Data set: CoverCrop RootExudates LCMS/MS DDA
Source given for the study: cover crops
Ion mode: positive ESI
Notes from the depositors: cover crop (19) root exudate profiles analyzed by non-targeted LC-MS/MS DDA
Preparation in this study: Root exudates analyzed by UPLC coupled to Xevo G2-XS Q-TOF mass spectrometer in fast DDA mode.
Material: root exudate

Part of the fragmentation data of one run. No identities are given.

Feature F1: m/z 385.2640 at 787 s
ProductMz	77.0183	81.0744	95.0863	102.0133	105.0639	105.0716	109.0986	121.0984	171.1139	173.1337	175.1118	195.1046	202.1644	207.1689	225.1430	230.1943	241.1870	244.1107	245.1991	255.2069	288.1155	303.2464	315.1725	334.3969	343.2650	356.7478	368.3473	371.1702
height	41	41	39	47	37	39	45	51	100	37	41	73	41	39	41	65	51	41	59	69	39	84	41	57	43	45	41	47

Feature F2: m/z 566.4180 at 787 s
ProductMz	100.1104	111.0431	121.1003	139.1153	226.1439	235.1724	235.2491	265.1839	298.2642	298.2769	373.3426	375.3166	441.2923	482.2404	511.2171	512.4689	517.6842	525.3064	527.2587	527.4207	531.4907	532.4767	536.2997	539.4383	548.3539	548.5419	549.5118	566.4148
height	26	38	27	36	34	57	32	27	25	26	27	25	31	32	30	45	34	27	32	100	34	29	29	29	26	27	27	95

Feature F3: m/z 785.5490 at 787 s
ProductMz	184.0724	226.1421	250.1453	261.1687	277.2118	287.2537	299.2178	362.2780	441.2548	441.2871	474.1427	558.4384	562.4454	572.4255	574.3080	579.5549	601.4045	620.4719	621.8187	650.4985	676.4256	682.4327	704.6630	739.4337	739.5201	768.4824	777.0515
height	38	33	40	64	38	33	38	45	56	47	36	53	33	87	33	38	35	44	67	98	91	58	67	100	33	33	33

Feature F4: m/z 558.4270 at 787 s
ProductMz	155.1447	190.1660	201.1653	210.0636	210.1426	239.1077	248.9491	278.1652	302.2135	313.1707	327.1953	331.0328	340.2901	341.1884	358.2512	398.2313	399.2803	430.3346	449.3123	474.3871	497.5283	517.4267	519.2694	523.4396	536.2578	541.2604	541.4029
height	39	43	37	45	41	41	37	37	39	41	82	67	51	47	41	41	63	39	100	43	49	41	49	51	63	45	37

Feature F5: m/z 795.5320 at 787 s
ProductMz	108.0585	117.0859	162.0822	182.1164	203.1818	211.0928	263.2373	307.1848	400.1034	469.3486	524.3820	529.2429	535.4369	547.8039	552.3474	560.3674	571.3240	708.4560	732.5206	737.4704	750.9407	755.2578	778.5093	778.5915	781.6291	793.9769	795.5373
height	5	2	5	3	3	3	3	4	3	3	6	5	2	3	3	2	2	3	3	2	3	2	6	3	3	2	100

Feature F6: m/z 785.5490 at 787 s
ProductMz	157.0901	184.0678	227.1924	245.1214	257.0273	263.0371	277.1494	295.0838	382.3370	420.2085	439.3163	443.3703	487.0953	530.3760	544.4030	572.2971	572.4479	573.4299	595.4007	599.3004	615.3310	620.4744	630.0327	689.3969	705.4529	728.1987	745.6206	783.2447
height	18	68	20	18	23	20	17	23	18	18	38	24	21	21	17	21	100	41	28	21	20	20	23	45	30	23	19	18

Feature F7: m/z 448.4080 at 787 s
ProductMz	71.0850	83.0849	95.0863	111.0448	111.0819	123.1137	135.1154	151.0286	162.1356	184.1789	197.1400	207.0217	240.2677	252.2029	258.0438	283.1019	283.2569	291.0692	294.2947	305.2334	317.1210	322.2185	350.2894	367.1015	407.3235	407.3417	408.3241	431.4033
height	24	24	25	33	30	26	28	33	51	24	43	30	32	28	24	25	25	24	45	37	42	28	46	72	70	100	25	61

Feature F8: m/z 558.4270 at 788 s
ProductMz	137.0601	190.1656	217.9746	243.0996	259.2094	261.0895	267.0323	283.1562	289.2987	303.2364	355.2954	371.2229	390.3114	430.2900	456.2768	459.2232	474.2237	477.2009	490.2994	510.4263	513.0466	514.4266	514.4457	515.2374	517.2535	518.3154	558.4230
height	59	38	45	35	32	29	32	32	29	43	29	35	30	57	79	60	38	43	29	29	32	32	100	30	45	67	74

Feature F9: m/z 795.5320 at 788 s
ProductMz	117.0981	125.0619	129.0943	200.1316	235.1401	283.1042	295.0616	411.1266	511.3512	519.3742	527.1870	550.5657	561.3091	565.3880	581.3670	609.3718	685.5060	714.2570	735.1682	749.2479	750.5538	760.5961	760.9433	795.5429
height	3	3	3	2	2	2	3	3	3	2	2	4	3	2	4	3	2	2	2	2	2	2	6	100

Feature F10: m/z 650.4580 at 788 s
ProductMz	81.0679	101.0554	147.0016	173.0297	177.1149	207.1361	219.0966	255.2274	264.1654	325.2986	345.1180	388.3313	391.2184	392.4094	395.4612	430.0997	475.3549	495.2611	501.2555	508.3937	545.3228	557.3148	591.4950	609.3853	615.4620	618.2241	622.3840	633.5963
height	51	38	43	83	70	94	38	91	45	45	51	51	62	100	74	55	53	51	49	43	49	51	43	51	51	45	47	87

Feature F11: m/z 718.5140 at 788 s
ProductMz	206.1352	291.2021	301.0768	301.0957	302.2303	340.2921	410.2634	432.0873	441.2921	441.3174	453.1053	491.3215	538.5094	561.3336	563.4939	564.5067	577.5152	577.5327	578.5054	578.5253	578.5505	579.5357	628.2605	651.4926	657.1090	674.2618	715.8605	718.5146
height	4	3	7	14	5	3	4	4	10	8	3	8	7	5	4	7	100	40	12	11	5	8	4	4	4	5	6	19

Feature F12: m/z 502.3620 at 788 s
ProductMz	111.0434	133.0961	193.1638	258.2213	282.1476	295.1776	296.1784	305.1926	346.0556	372.3039	379.7930	461.2751	461.3644	467.3495	484.3840	484.5039
height	38	71	52	31	41	100	31	41	33	55	33	36	36	48	33	45

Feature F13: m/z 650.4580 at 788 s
ProductMz	59.0614	178.1140	181.0390	182.0799	221.1010	224.0755	265.1262	266.1777	291.1756	296.1479	321.2387	363.2807	372.2378	397.2322	409.2334	414.1736	418.9221	431.3435	455.2776	506.3865	550.2738	559.4540	561.4717	563.4438	569.9322	573.5224	597.5553	609.3491
height	24	32	23	39	23	74	25	23	36	30	21	27	29	25	24	24	25	39	23	27	24	23	50	23	26	23	100	30

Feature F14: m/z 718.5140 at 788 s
ProductMz	122.1028	131.9785	167.0625	244.1586	277.1812	301.0739	331.2315	441.2899	441.3058	487.3188	497.3658	522.3844	538.4946	554.5004	563.5123	564.5095	574.3253	577.4980	577.5229	578.5007	578.5264	586.3889	640.4179	659.5239	661.5093	694.7628	710.4833	718.5123
height	5	6	6	7	7	19	9	12	10	6	12	6	23	7	7	7	10	48	91	8	53	11	17	8	7	12	7	100

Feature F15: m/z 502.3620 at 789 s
ProductMz	117.0904	138.1294	162.0945	245.1594	280.1079	295.1699	334.3575	347.2516	404.3162	404.3552	406.2234	410.8457	441.3053	457.2661	461.2867	461.3770	462.3611	475.3106	486.9994
height	36	36	56	44	42	38	76	38	40	36	100	40	40	38	42	76	68	40	76

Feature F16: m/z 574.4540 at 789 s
ProductMz	133.0708	153.1220	227.0660	234.2196	239.1387	251.1437	366.2521	369.3088	388.1505	419.1080	423.2265	514.1993	515.4276	516.2347	518.2775	530.4459	534.4053	547.4691	563.8397	572.6047	574.4467
height	14	14	12	14	23	14	19	13	14	13	21	15	13	15	12	16	12	23	16	18	100

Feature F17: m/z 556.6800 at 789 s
ProductMz	121.0553	133.0827	135.0909	141.0535	177.1125	190.0741	210.1568	245.0808	245.2405	252.2003	274.1081	278.1562	299.1701	307.2619	319.1426	327.2028	345.2567	357.1748	360.9612	374.3064	375.1185	391.1114	425.2819	504.6156	517.2990	517.3226	540.3831
height	20	43	32	21	100	79	22	29	59	22	20	26	30	33	22	32	21	20	23	22	21	22	21	30	22	43	21

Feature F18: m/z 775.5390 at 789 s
ProductMz	117.0512	180.1399	182.1142	295.0925	326.0014	357.1523	357.2180	359.2284	393.1556	474.1926	508.2532	515.1069	596.3708	609.4696	610.4531	618.4900	673.2634	713.4824	757.5594	760.9835
height	55	57	36	34	34	100	49	43	34	43	45	36	51	51	34	34	49	87	49	34

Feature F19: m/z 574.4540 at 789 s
ProductMz	90.0909	162.0514	173.1257	253.1504	254.1334	258.1261	259.2328	272.1244	281.1180	297.1439	307.2487	316.1770	322.2173	348.1787	368.1892	370.2331	421.3909	453.3552	470.3679	473.2456	475.3560	480.9723	516.2491	540.3981	556.4622	557.4863
height	35	35	41	35	41	84	35	35	45	35	49	47	51	39	45	55	75	47	39	37	35	57	100	49	37	53

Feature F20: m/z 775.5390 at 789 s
ProductMz	133.0890	186.1272	190.0560	363.1531	371.1268	377.2625	395.4028	398.1271	453.1374	536.3478	564.4716	622.4414	649.4584	649.5474	652.4518	664.4768	666.4290	666.5259	670.3964	686.5040	713.4988	717.5327	756.6890	757.4651	757.5116	760.9601	773.7412	775.5285
height	17	11	10	13	12	12	11	10	18	10	17	41	15	13	10	26	17	10	12	26	10	16	28	17	11	11	12	100

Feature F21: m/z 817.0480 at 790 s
ProductMz	117.0874	131.0581	330.1172	330.2070	355.0731	357.0767	371.1539	406.2974	453.1203	474.3971	492.3977	498.3360	546.8257	561.4155	602.2737	627.4779	716.5180	720.5392	733.3693	753.4431	761.6873	771.1778	777.1582	777.5193	780.4620	817.0490
height	3	3	4	4	4	4	8	5	4	4	3	4	3	3	5	3	4	4	10	4	4	4	5	4	3	100

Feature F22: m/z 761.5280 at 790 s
ProductMz	117.0822	234.1767	283.1884	307.1609	361.1829	361.2209	367.2519	368.2353	416.2531	429.2748	429.3223	466.3526	477.3265	487.3410	505.3436	543.3088	581.2704	592.4869	600.9533	604.2216	665.4745	715.2468	720.3925	721.4001	761.5370
height	4	6	6	4	4	4	4	4	6	10	4	4	4	4	4	4	4	4	6	9	5	5	4	4	100

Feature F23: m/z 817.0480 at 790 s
ProductMz	115.0836	233.1812	249.1676	250.1868	259.1977	262.1964	288.1763	298.7119	299.2255	305.2061	328.2345	347.2502	356.0749	512.0504	571.1273	573.1261	575.5001	643.4384	674.5122	708.9440	714.4085	727.5402	743.8738	753.4788	772.4881	781.4045	817.0382
height	7	6	5	6	5	7	6	5	11	11	8	7	5	9	7	12	6	5	13	9	5	5	7	8	6	7	100

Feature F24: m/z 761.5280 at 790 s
ProductMz	117.0796	131.0766	238.1764	244.1653	247.1629	250.1445	291.2068	291.2320	306.0322	346.2230	391.2658	400.2620	417.2577	512.2336	519.5054	548.3517	576.3774	607.3937	633.5128	637.3641	653.3650	713.4988	716.4422	716.4737	721.3594	744.5555	745.3514	761.5394
height	4	10	3	3	3	6	4	3	5	3	3	3	4	3	9	4	3	3	3	3	3	3	3	4	3	3	4	100

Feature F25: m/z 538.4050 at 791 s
ProductMz	106.0479	109.1048	112.1118	149.1330	153.1279	168.0628	168.9037	182.1546	196.1382	210.1568	240.2063	244.2066	263.2594	283.1108	283.2099	310.2909	329.3315	404.4960	407.2506	457.3258	499.3404	501.8365	502.4330	503.4276	513.6600	520.5008	521.2902	521.4836
height	82	40	35	51	37	40	95	35	49	72	67	35	37	35	67	40	42	39	35	37	49	56	44	42	39	35	39	100

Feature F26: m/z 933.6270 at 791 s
ProductMz	217.1803	269.1591	281.1914	321.2393	477.4184	601.4737	614.4446	617.5621	626.6515	735.4775	747.4474	804.4600	831.9328	833.8882	852.1604	897.5652	911.3411	925.0823	933.6242
height	6	5	9	5	5	6	4	6	4	5	5	4	6	4	5	12	5	6	100

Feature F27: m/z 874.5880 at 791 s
ProductMz	69.0436	157.1274	228.2246	235.2033	244.1676	259.1686	281.0419	282.0621	352.2331	355.0721	378.2700	390.3392	407.3035	423.1159	457.2866	475.2341	557.3491	581.2588	657.0256	705.4274	707.4301	714.4769	723.7017	833.2057	839.6072	840.5248	858.2628	873.0076
height	19	30	20	21	22	21	26	19	26	66	19	30	23	27	31	19	19	19	45	26	28	30	100	37	28	26	24	35

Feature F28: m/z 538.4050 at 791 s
ProductMz	83.0855	109.0976	114.0623	131.0342	142.0808	147.1085	155.0343	163.1566	168.0512	168.0618	182.1087	182.1253	200.0429	265.0973	266.1194	281.1724	282.0817	285.2391	371.3106	384.1581	414.7672	476.3794	480.2845	495.2375	503.3980	518.4323	521.1505
height	43	37	37	51	39	37	37	57	37	37	43	43	45	39	57	49	41	37	53	37	55	37	49	47	100	73	37

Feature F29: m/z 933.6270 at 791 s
ProductMz	233.1719	322.2271	327.2697	363.2350	416.2534	442.2914	444.2292	444.3960	520.3703	535.3344	560.4261	566.9008	630.7812	662.4350	731.4377	852.5494	869.9248	887.4743	897.7401	899.6651	916.5245	916.5518	917.5521	928.2409	933.6356
height	4	6	5	5	5	5	5	5	5	4	5	7	4	5	4	4	5	6	5	5	6	5	5	4	100

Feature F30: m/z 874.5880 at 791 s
ProductMz	117.0920	199.0746	281.0531	393.2657	429.0789	503.1148	503.1377	510.3839	537.0114	596.7615	615.4543	630.4711	706.4380	706.4551	711.3494	732.5523	812.6262	828.5129	853.4893	872.9898	874.5895
height	15	9	13	11	13	9	12	9	9	9	12	9	14	40	9	9	9	11	9	17	100

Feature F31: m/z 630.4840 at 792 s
ProductMz	85.1057	159.1168	167.1190	180.1053	182.1579	210.1476	210.1568	211.1535	228.1596	230.1519	241.1546	259.0338	265.1063	288.1069	293.1753	315.1711	353.7698	367.3279	375.2966	376.2167	385.1956	385.3324	387.9564	412.0722	431.2925	457.3529	492.3296	630.4913
height	10	7	17	8	7	55	59	29	100	8	12	8	8	15	11	7	12	16	7	9	7	9	8	8	12	10	7	12

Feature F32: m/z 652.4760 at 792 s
ProductMz	95.0874	188.0450	221.1161	221.1487	228.1626	250.1372	250.1532	277.1720	301.9787	344.0115	371.2306	380.2409	397.2200	424.3064	431.1069	455.2784	455.3693	462.1134	471.3053	489.3024	493.4236	497.2889	510.3654	564.4269	572.1655	590.3154	628.7476
height	29	31	31	22	84	100	40	22	28	29	22	22	22	26	71	24	23	23	22	24	34	24	24	22	27	24	23

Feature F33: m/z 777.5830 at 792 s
ProductMz	210.1463	254.2116	281.1715	295.2015	313.1083	392.3172	393.2514	413.0134	415.2427	445.2782	480.9188	490.3560	500.4670	504.2609	504.3125	512.3873	521.3661	522.4063	535.3817	539.3939	545.3478	583.1037	665.9747	692.4408	702.5267	723.4690	736.4583	742.5753
height	28	23	26	23	41	37	26	23	24	38	39	22	27	22	22	22	22	52	23	28	22	22	23	100	22	27	31	43

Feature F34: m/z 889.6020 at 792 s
ProductMz	173.0458	176.1385	254.1764	281.2598	365.7567	396.4164	425.1371	441.2930	472.3094	603.5394	646.4799	716.3328	729.6738	730.7894	746.6354	827.5747	854.6898	873.3448	889.5976
height	4	4	8	4	6	4	4	6	5	13	4	5	9	4	9	6	5	4	100

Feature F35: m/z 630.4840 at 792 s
ProductMz	111.0440	127.0385	149.8712	173.1373	177.1187	185.0688	191.1315	206.2041	210.1497	210.1925	211.1548	211.1665	215.1753	218.0782	227.1975	228.1590	228.1799	229.1700	303.0946	358.3033	367.3480	445.2812	460.3690	515.3550	590.4439	596.4160	598.9324	630.4888
height	7	7	6	5	10	6	6	7	69	6	10	5	7	6	7	100	11	7	7	5	9	6	5	7	9	7	6	22

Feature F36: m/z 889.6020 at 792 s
ProductMz	147.1223	175.1294	221.0924	281.2803	285.2801	380.1677	402.1364	406.2090	425.2828	455.3551	457.6927	473.1046	476.3230	512.0792	635.4478	721.5434	778.6616	782.5816	790.5529	792.4634	813.5609	815.6268	849.4182	885.5529
height	60	36	45	38	100	47	67	47	36	67	44	33	33	36	36	36	44	51	93	38	45	67	33	33

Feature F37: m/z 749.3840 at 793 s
ProductMz	81.0262	182.1523	183.1012	207.0616	210.1470	244.1592	265.1107	325.2605	349.2325	429.1991	443.3396	453.1324	458.2991	465.2281	465.2633	468.2690	522.3912	522.4255	532.1310	549.3279	561.3453	599.5428	679.4854	707.9633	749.3928
height	4	3	3	5	3	3	3	3	4	4	3	3	5	3	3	4	4	5	3	3	5	3	3	3	100

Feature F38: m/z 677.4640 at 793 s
ProductMz	87.0445	108.0856	114.0536	117.0922	200.1557	221.0846	298.1041	331.7615	335.3331	336.1912	370.1261	412.2736	413.1319	445.2854	451.2672	523.4410	537.5003	559.4105	593.4316	631.4415	634.3009	636.4269	637.9490	641.4035	642.5502	643.4747	659.5557	677.4680
height	11	5	6	5	5	5	7	7	5	5	8	5	9	14	10	5	8	7	5	5	6	11	5	14	7	5	6	100

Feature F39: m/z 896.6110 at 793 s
ProductMz	248.1167	307.2698	355.2922	416.3510	477.3446	478.3016	496.3703	544.1471	648.4492	666.4485	667.5369	675.4897	745.4594	764.7951	776.0123	794.2997	814.4874	833.0851	834.4659	837.4910	854.5405	857.1240	861.2271	861.5217	896.6194
height	11	8	11	17	8	8	9	7	12	7	7	7	7	11	8	8	7	8	7	8	10	7	7	10	100

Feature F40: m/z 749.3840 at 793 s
ProductMz	98.9869	108.0840	117.0862	155.1753	196.1306	204.1497	210.1438	262.1405	273.2084	398.2260	399.2621	453.1164	454.1279	463.3127	471.1674	490.5873	561.4506	606.0582	609.4106	609.9152	655.9591	686.5947	690.4129	699.9719	732.4536	732.5900	736.3097	749.3898
height	3	6	2	2	4	3	2	3	2	3	2	7	3	4	3	3	4	8	2	3	2	3	2	3	3	2	2	100

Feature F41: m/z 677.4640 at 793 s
ProductMz	115.0741	125.1297	127.1508	182.1464	224.1646	238.1810	259.0200	259.1365	265.2656	279.0816	296.2908	327.2777	415.3289	435.2366	447.3907	531.4371	537.4858	537.5047	559.4384	560.4280	601.4279	618.3238	636.4044	636.4607	677.4675
height	14	10	10	13	11	10	22	32	10	10	16	10	19	9	32	15	30	10	10	10	12	9	11	14	100

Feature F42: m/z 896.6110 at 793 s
ProductMz	117.0844	173.1212	331.2780	396.1373	442.8755	464.5252	478.2704	478.3211	534.9842	539.3259	554.2820	581.4315	597.2191	614.2690	619.4966	647.1044	647.9407	665.1413	673.0578	678.4107	704.5295	732.5358	753.5845	794.4481	855.0788	869.5230	880.6484	896.6083
height	5	3	3	4	3	3	3	5	6	4	3	5	4	4	6	3	9	4	4	3	5	3	8	4	3	8	3	100

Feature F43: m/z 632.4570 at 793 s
ProductMz	117.0926	152.1017	173.1275	211.2257	236.1267	250.1468	250.1821	292.1839	292.1973	297.2846	308.2142	382.4451	414.3199	423.2653	457.2967	458.3102	544.4030	550.9740	551.3186	581.7043	589.1769	593.4416	632.4578
height	9	9	9	15	8	14	8	18	17	11	16	8	8	20	8	16	7	8	13	8	11	9	100

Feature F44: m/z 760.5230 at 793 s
ProductMz	89.0646	133.0938	159.1488	175.1244	175.1340	184.0704	231.1560	250.1385	358.2347	371.0913	376.1834	426.3192	525.1266	563.5150	574.2025	616.0731	636.7009	661.4716	693.3078	698.1561	720.4832	725.4168	726.4501	760.5302
height	1	1	3	1	2	1	2	1	2	1	1	1	2	2	2	2	2	1	1	2	1	1	1	100

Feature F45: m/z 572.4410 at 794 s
ProductMz	114.0522	133.0786	133.0868	177.1138	217.1658	232.7914	248.0632	290.3285	313.2653	326.3087	326.3271	371.2437	372.1824	454.2191	491.4456	528.3902	544.4365	555.4249
height	50	50	56	50	100	78	67	58	58	56	56	50	50	56	78	50	58	53

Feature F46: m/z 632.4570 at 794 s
ProductMz	196.0814	207.0968	235.2416	250.0325	271.1521	278.1710	291.1653	307.1573	309.6892	351.1752	376.2200	389.2531	417.3393	421.2887	427.2822	429.3469	545.4122	548.4761	550.3570	576.3613	587.4398	592.3597	595.3586
height	59	49	51	61	51	66	54	63	51	49	100	61	85	66	49	80	56	54	49	59	61	59	71

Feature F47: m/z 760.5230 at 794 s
ProductMz	99.0844	133.0824	167.9840	168.0092	182.1163	206.1417	222.1378	222.1457	250.1730	277.2049	278.2544	359.1929	387.2379	445.2500	512.5685	546.5964	551.6746	552.8436	562.4018	564.3487	568.4626	595.3726	608.1829	631.4313	662.4668	714.4745	743.5817	760.5294
height	3	3	3	2	2	5	7	3	2	2	2	2	2	3	3	5	3	2	2	3	3	3	2	2	2	2	3	100

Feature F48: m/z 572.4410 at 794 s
ProductMz	99.0809	101.0547	182.1194	248.0547	250.1472	273.1357	303.1460	339.1709	356.2370	399.7364	409.2239	492.2962	511.1600	516.2711	527.3873	527.4877	536.5120	555.4780	556.3071	570.0146	572.4376
height	36	21	24	21	22	30	28	21	20	22	74	27	20	44	22	20	36	35	22	24	100

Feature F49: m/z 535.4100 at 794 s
ProductMz	95.0956	114.0492	125.1305	135.1142	147.0638	182.1335	219.2097	220.1437	225.1258	256.2638	261.1694	264.2759	290.3023	296.0599	315.1463	398.3388	412.2762	454.9667	477.4326	485.8622	494.2560	494.9859	495.2499	496.2902	500.4074	508.4405	517.4008	525.7653
height	63	29	26	35	26	28	34	28	34	29	29	76	29	31	29	32	37	40	31	28	32	26	26	31	100	26	29	35

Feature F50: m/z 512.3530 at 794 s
ProductMz	119.0910	123.1210	125.0995	129.0925	131.0702	133.0943	134.0579	175.1517	188.1456	189.1638	189.1745	197.1121	262.2236	276.2010	301.2194	308.2337	312.2419	327.2099	327.2381	344.2605	345.2626	345.2798	357.1360	357.2905	452.3533	471.3620	471.3824	496.3954
height	13	18	20	15	18	13	13	16	15	100	45	18	16	17	17	21	18	21	14	34	20	43	13	23	60	16	15	16

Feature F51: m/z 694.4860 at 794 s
ProductMz	117.0900	145.1268	157.0546	175.1307	176.1231	185.1204	196.1368	219.1572	233.1775	237.2202	267.2027	272.1537	317.1564	365.3530	376.2538	398.1681	401.3882	407.2976	456.3324	463.2891	466.2824	469.3932	474.3656	530.4702	576.4559	587.3980	635.5132	694.4910
height	4	4	4	3	3	8	4	5	12	4	4	4	4	5	5	3	4	3	4	5	4	5	6	4	4	4	4	100
